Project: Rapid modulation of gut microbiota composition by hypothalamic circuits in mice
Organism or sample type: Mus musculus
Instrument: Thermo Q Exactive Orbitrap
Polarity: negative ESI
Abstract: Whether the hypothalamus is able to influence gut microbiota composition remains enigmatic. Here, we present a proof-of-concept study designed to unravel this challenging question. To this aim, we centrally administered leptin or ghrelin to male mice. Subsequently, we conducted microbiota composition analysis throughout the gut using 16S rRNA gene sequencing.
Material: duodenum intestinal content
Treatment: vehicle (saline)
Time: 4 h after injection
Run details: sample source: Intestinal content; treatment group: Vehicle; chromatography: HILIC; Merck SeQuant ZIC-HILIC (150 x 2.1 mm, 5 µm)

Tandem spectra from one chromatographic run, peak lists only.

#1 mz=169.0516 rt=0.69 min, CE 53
62.061   52
73.879   66
83.014   76
169.052   100

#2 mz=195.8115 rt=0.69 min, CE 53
54.216   12
92.888   15
160.844   100
195.812   15

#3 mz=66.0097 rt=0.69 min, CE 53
51.353   1
59.832   1
59.908   1
66.010   100

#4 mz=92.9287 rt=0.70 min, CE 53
51.036   21
65.015   100
65.018   22
65.998   43
92.929   34

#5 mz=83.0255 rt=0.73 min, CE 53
55.976   8
60.055   9
83.025   100

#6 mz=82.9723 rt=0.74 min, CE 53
50.611   90
57.025   90
57.928   91
60.124   99
61.537   100
66.880   93

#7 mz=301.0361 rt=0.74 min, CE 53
62.971   28
76.970   36
78.966   100
80.982   18
82.978   14
94.981   17
96.977   99
106.998   19
108.994   41
130.982   36
132.978   11
134.993   81
136.989   24
141.003   11
150.988   38
209.009   72
229.015   70
301.036   62

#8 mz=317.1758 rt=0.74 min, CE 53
65.003   100
91.990   28
97.949   15
98.957   21
111.047   64
117.036   16
118.044   18
133.067   27
167.910   16
195.069   16
205.051   34
205.087   18
233.083   29
317.176   48

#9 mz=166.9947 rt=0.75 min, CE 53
61.955   13
68.996   100
77.946   11
83.935   13

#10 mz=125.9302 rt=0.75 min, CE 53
61.972   46
91.021   48
91.991   51
125.930   100

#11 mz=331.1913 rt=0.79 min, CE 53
70.006   3
79.958   43
80.965   3
80.973   3
91.988   3
91.994   5
95.953   19
96.961   100
151.078   5
177.100   3
200.965   2
241.293   3
251.166   7
255.300   3
298.076   3

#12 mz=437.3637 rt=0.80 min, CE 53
56.931   10
70.987   11
75.885   11
79.958   20
80.966   17
91.992   48
96.961   29
124.007   11
208.072   13
393.310   12
437.364   100

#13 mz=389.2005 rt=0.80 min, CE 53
79.958   71
91.989   10
91.994   8
95.953   16
96.961   100
318.932   7
389.201   12

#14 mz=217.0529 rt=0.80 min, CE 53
55.076   13
87.009   44
91.991   48
99.927   18
113.006   14
115.022   100
125.950   16
217.053   48

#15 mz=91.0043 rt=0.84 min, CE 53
52.281   100

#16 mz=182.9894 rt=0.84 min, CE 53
68.996   100
112.987   25

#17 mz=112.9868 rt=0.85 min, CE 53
68.996   100
112.987   3

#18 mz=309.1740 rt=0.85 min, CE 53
79.958   48
80.966   2
95.953   21
96.961   100
309.174   26

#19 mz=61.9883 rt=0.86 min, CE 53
61.988   100

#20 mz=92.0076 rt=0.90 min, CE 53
55.656   75
58.154   76
68.139   79
70.544   100
72.894   93
73.057   82

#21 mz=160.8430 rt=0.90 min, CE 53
91.989   93
91.994   100
107.904   51
140.177   44

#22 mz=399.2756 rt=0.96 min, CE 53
69.939   51
79.958   100
91.993   94
96.961   60
399.274   94

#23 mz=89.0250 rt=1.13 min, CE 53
51.022   8
72.092   8
81.896   10
89.025   100

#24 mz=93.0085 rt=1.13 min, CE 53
52.891   89
60.007   90
84.316   100
86.014   89

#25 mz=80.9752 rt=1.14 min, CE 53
59.894   100

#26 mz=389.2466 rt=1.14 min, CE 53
57.958   40
61.988   45
91.993   100
102.974   40

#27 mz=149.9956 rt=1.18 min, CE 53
58.861   91
110.576   96
116.864   100
133.804   98

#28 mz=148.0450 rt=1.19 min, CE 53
57.976   100
91.990   47
118.075   25
148.045   55

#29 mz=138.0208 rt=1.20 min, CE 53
56.216   52
57.503   43
65.999   53
82.654   44
85.458   45
86.698   52
91.992   100
102.596   58

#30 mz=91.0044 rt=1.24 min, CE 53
53.510   90
54.141   87
60.982   100
67.840   99
70.223   100
72.616   94

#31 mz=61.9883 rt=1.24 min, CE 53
61.988   100

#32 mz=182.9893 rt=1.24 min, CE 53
68.996   100
112.987   33

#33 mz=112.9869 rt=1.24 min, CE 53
68.996   100
112.987   4

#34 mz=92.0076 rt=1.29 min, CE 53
59.937   100
61.092   100
64.717   100

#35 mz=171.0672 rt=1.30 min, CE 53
50.391   26
56.906   27
88.566   26
91.988   44
91.993   100

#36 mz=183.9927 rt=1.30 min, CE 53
60.073   2
68.996   100
69.999   46
91.991   3
112.987   13
113.990   23

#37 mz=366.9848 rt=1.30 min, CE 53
68.996   100
96.034   4
112.987   28
145.853   4
182.989   7
186.862   4

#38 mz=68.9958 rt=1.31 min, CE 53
50.430   100
57.355   98
58.304   100

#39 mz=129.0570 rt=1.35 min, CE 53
58.876   7
63.814   5
66.564   6
72.023   6
73.437   6
81.657   8
85.030   8
107.229   6
115.198   7
117.397   6
120.665   6
129.057   100

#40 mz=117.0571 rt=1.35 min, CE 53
71.050   87
115.041   3
117.057   100

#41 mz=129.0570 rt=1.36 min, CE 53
69.035   27
85.067   100
86.941   2
113.063   2

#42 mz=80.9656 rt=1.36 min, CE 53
80.966   100

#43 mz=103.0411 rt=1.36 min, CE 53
57.034   88
59.014   3
85.030   2
103.041   100

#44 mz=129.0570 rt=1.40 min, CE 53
51.278   80
53.903   85
62.990   86
88.041   100

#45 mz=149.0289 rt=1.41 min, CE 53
51.850   32
57.035   35
57.191   29
67.141   44
100.825   38
103.041   65
149.029   100

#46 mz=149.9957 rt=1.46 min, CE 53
66.185   13
74.987   15
92.809   14
106.006   49
149.996   100

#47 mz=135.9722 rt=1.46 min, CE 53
51.412   20
52.751   25
66.750   23
67.626   21
91.991   61
98.052   26
135.972   100

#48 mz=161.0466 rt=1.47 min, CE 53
59.014   17
89.025   100
91.991   12

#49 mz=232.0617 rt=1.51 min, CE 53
60.041   41
91.992   56
108.047   58
137.021   50
152.045   100
160.904   51
221.198   43

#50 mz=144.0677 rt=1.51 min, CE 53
53.012   50
74.025   100
80.080   55
105.109   61
144.068   65

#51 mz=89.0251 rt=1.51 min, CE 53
71.014   3
87.009   2
89.025   100

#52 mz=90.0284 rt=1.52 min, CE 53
72.017   2
88.013   2
90.029   100

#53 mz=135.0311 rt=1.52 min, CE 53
89.025   100

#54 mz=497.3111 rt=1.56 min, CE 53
71.014   3
79.958   6
80.966   4
87.009   4
89.025   100
96.961   11
142.814   3
254.252   3
407.282   15
497.309   10

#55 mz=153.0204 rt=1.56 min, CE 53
62.987   26
67.019   37
86.916   32
91.992   80
109.031   100
135.010   36
153.021   62

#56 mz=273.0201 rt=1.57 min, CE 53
68.996   100
89.025   35
112.987   24
182.990   5

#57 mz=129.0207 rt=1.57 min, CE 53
84.944   18
85.030   100
91.991   10
111.925   3
129.021   12

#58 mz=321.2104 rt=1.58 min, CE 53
65.040   7
79.958   18
80.966   100
85.080   4
91.056   10
91.989   9
93.035   29
119.052   55
121.031   68
135.047   12
187.234   4
218.987   4
241.088   15
286.137   5

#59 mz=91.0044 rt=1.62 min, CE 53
50.559   100
55.951   88
73.389   98
86.705   96

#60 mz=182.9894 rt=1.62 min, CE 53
68.996   100
112.987   27

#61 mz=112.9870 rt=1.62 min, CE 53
68.996   100
112.987   5

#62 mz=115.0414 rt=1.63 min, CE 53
53.410   40
62.562   46
68.996   62
78.754   51
85.509   42
115.042   100

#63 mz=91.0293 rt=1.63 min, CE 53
61.984   2
89.014   3
91.029   100

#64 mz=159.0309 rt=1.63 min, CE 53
63.917   14
68.996   29
81.665   15
97.030   100

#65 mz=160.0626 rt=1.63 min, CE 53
72.046   14
88.041   100
91.989   12
116.073   25
160.063   79

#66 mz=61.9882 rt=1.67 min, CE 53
61.988   100

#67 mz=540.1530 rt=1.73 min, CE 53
54.035   3
65.040   4
67.019   3
79.958   32
80.965   4
91.056   11
93.035   34
104.895   3
119.052   66
121.031   100
135.047   11
241.087   35
245.091   3
321.045   30
323.983   3
328.082   3
447.456   3

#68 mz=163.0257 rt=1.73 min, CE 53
51.602   76
55.344   62
55.846   66
61.580   76
84.271   72
88.452   72
91.990   100

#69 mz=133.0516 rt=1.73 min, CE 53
68.996   100
71.014   49
72.994   31
91.992   29
112.988   28
133.052   82

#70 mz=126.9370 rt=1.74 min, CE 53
52.307   11
55.232   10
58.138   12
58.659   10
73.557   13
77.246   12
82.947   100
106.403   14

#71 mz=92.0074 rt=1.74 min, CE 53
51.783   76
62.741   83
64.784   90
67.068   97
68.827   100
80.103   92
86.911   95

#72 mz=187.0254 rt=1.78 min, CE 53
91.991   60
115.022   100
125.026   50

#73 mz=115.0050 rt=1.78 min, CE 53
71.014   100
115.005   11

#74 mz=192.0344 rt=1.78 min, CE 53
71.014   45
90.920   23
91.990   56
114.057   100
135.160   25
